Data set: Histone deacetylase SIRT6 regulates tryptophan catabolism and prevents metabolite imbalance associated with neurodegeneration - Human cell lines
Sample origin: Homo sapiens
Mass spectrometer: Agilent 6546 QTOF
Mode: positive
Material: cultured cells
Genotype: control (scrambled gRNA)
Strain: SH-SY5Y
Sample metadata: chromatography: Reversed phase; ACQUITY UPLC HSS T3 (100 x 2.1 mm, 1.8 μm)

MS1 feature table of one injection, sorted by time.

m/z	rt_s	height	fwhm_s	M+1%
449.223	243	5.6e4	9	23
269.110	243	1.9e4	6	-
191.040	243	1.3e4	66	-
171.062	244	6.1e4	6	-
291.069	244	1.8e4	8	-
640.853	244	1.2e4	153	23
362.101	244	1.2e4	13	-
282.142	245	2.2e4	9	-
573.947	245	1.9e4	132	-
269.087	245	1.9e4	8	-
407.158	245	1.7e4	9	-
196.865	245	1.5e4	64	-
237.123	246	3.9e4	8	12
247.114	246	3.2e4	6	-
296.134	246	1.4e4	6	-
281.149	248	2.6e4	11	20
198.862	248	1.4e4	89	-
148.935	248	1.4e4	91	-
628.900	249	2.2e4	155	-
488.684	249	1.7e4	9	47
183.610	249	1.2e4	8	-
405.008	249	1.2e4	170	-
173.057	250	3.3e4	6	-
440.165	250	1.6e4	8	-
152.128	251	5.6e4	6	-
117.091	251	5.6e4	6	-
268.152	251	2.8e4	9	28
249.126	251	1.3e4	8	-
115.086	253	5.1e4	6	-
549.201	253	5.0e4	8	50
279.133	253	3.4e4	13	18
157.092	253	2.4e4	9	-
137.069	253	2.3e4	10	-
543.188	253	1.3e4	8	52
538.210	254	1.0e5	8	54
578.301	254	9.8e4	8	31
740.354	254	7.9e4	8	34
454.154	254	6.7e4	8	21
274.091	254	2.6e4	8	-
560.191	254	2.4e4	8	55
170.081	254	1.9e4	10	-
535.203	254	1.5e4	9	78
246.126	255	2.6e4	8	-
176.073	255	1.6e4	9	-
196.096	258	8.6e4	8	14
191.081	258	1.5e4	6	-
203.138	259	8.7e4	9	9
223.107	259	7.1e4	6	11
417.244	259	3.6e4	6	21
553.205	259	1.7e4	11	62
618.871	259	1.4e4	154	-
354.076	259	1.3e4	13	-
135.101	260	1.0e5	8	9
152.128	260	7.8e4	8	8
117.091	260	6.8e4	8	-
173.057	260	5.6e4	8	9
301.125	260	2.1e4	8	-
166.159	261	3.5e4	9	14
201.073	261	1.2e4	8	-
199.057	263	1.3e4	8	-
269.087	263	1.3e4	6	-
100.112	264	6.1e4	6	-
211.105	264	3.6e4	10	-
332.092	264	2.8e4	9	21
172.956	265	3.7e4	155	-
344.181	265	1.7e4	14	-
233.086	265	1.3e4	8	-
193.131	266	2.0e4	9	-
144.063	266	1.8e4	157	-
101.059	269	3.6e4	6	-
231.170	270	9.5e4	9	-
259.631	270	1.4e4	10	39
233.168	271	2.3e4	8	-
254.135	271	2.0e4	6	-
187.094	273	3.6e4	6	-
228.084	274	9.0e4	8	10
206.102	274	7.7e4	8	9
322.136	274	1.4e4	8	-
250.065	274	1.3e4	8	-
208.132	275	1.6e4	8	-
174.953	275	1.3e4	157	-
73.532	278	6.5e4	159	-
260.056	278	4.2e4	6	12
238.074	278	3.4e4	6	13
304.149	278	1.3e4	9	-
269.110	280	5.1e4	8	13
291.092	282	1.2e4	8	-
243.133	284	6.6e4	9	14
283.125	284	4.2e4	9	13
318.165	284	3.5e4	8	17
333.155	285	3.5e4	8	31
122.088	285	1.2e4	75	-
234.079	287	5.1e4	6	11
436.228	287	2.3e4	10	24
169.083	288	1.6e4	8	-
302.196	292	3.0e4	8	-
332.181	295	2.1e4	8	28
275.109	295	1.3e4	6	-
254.136	297	9.3e4	8	11
364.116	299	9.4e4	6	16
199.094	299	3.9e4	8	-
246.144	299	1.7e4	9	-
386.098	299	1.2e4	8	-
403.181	300	2.5e4	8	23
425.163	300	1.8e4	8	-
509.005	303	1.5e4	157	-
578.922	305	2.6e4	159	-
140.143	305	1.6e4	8	-
186.058	307	8.1e4	16	10
467.693	308	1.7e4	15	53
480.710	308	1.6e4	9	47
507.265	308	1.3e4	8	26
292.102	308	1.3e4	9	-
312.132	309	7.7e4	14	49
491.701	309	2.0e4	9	61
146.117	310	1.0e5	9	-
100.112	310	1.3e4	8	-
122.096	312	2.9e4	6	-
445.228	312	1.8e4	9	31
234.079	314	2.4e4	9	-
102.091	314	1.9e4	15	-
124.073	314	1.3e4	8	-
256.175	315	6.6e4	8	12
125.986	315	3.5e4	162	-
277.104	315	2.7e4	6	-
243.112	318	2.0e4	18	-
136.112	318	2.0e4	13	-
201.109	318	1.4e4	9	-
453.342	319	9.6e4	6	29
348.249	319	2.2e4	9	24
228.189	319	2.0e4	6	-
307.115	319	2.0e4	8	-
260.641	319	2.0e4	9	-
491.298	319	1.6e4	5	-
163.013	320	5.8e4	8	-
328.138	320	2.6e4	8	20
141.031	320	2.1e4	8	-
383.250	320	1.6e4	6	-
135.101	322	8.7e4	8	-
152.128	322	1.4e4	6	-
143.039	323	2.2e4	160	-
343.197	324	1.8e4	9	-
115.075	324	1.6e4	9	-
231.170	325	8.4e4	16	16
146.027	327	3.2e4	8	-
320.123	328	1.4e4	8	-
247.128	329	1.5e4	8	-
57.069	330	3.2e4	174	-
208.045	330	1.7e4	15	-
61.039	333	6.6e4	154	-
182.985	335	5.1e4	164	-
365.586	335	1.4e4	18	36
82.026	338	2.3e4	155	-
123.084	338	1.5e4	54	-
146.117	339	5.2e4	8	-
122.089	339	1.3e4	60	-
270.168	340	5.5e4	19	28
318.165	340	2.3e4	10	18
285.278	342	2.2e4	402	-
83.021	342	1.7e4	152	-
301.473	343	8.3e4	155	25
127.039	343	7.5e4	8	7
141.958	343	4.1e4	163	-
607.921	343	2.1e4	159	-
508.002	344	9.9e4	172	-
169.047	344	3.8e4	8	-
102.091	344	2.8e4	9	-
129.054	344	2.2e4	10	-
275.109	347	9.6e4	8	13
280.960	347	3.8e4	153	-
276.180	347	3.6e4	6	17
348.176	347	1.4e4	20	36
143.106	348	3.4e4	9	11
104.070	348	1.9e4	652	-
267.267	348	1.5e4	521	29
183.099	349	1.1e5	9	12
202.086	349	2.4e4	8	17
618.319	349	2.2e4	8	32
74.530	349	1.6e4	158	-
130.159	350	5.3e4	8	9
321.987	350	4.2e4	153	-
304.149	350	3.1e4	13	-
136.061	353	4.7e4	152	-
253.118	353	4.4e4	8	16
415.175	353	4.1e4	6	24
320.078	353	3.9e4	6	16
292.078	355	1.6e4	8	-
270.097	355	1.5e4	9	-
229.118	357	7.4e4	8	12
251.100	357	4.5e4	8	15
285.105	357	3.1e4	8	13
239.236	357	2.8e4	462	22
235.110	357	2.1e4	8	-
436.185	359	1.3e4	9	-
332.181	360	1.5e4	8	20
402.707	360	1.5e4	6	46
439.130	360	1.4e4	8	-
178.053	362	5.4e4	9	9
200.035	362	4.4e4	9	10
150.058	362	3.8e4	19	-
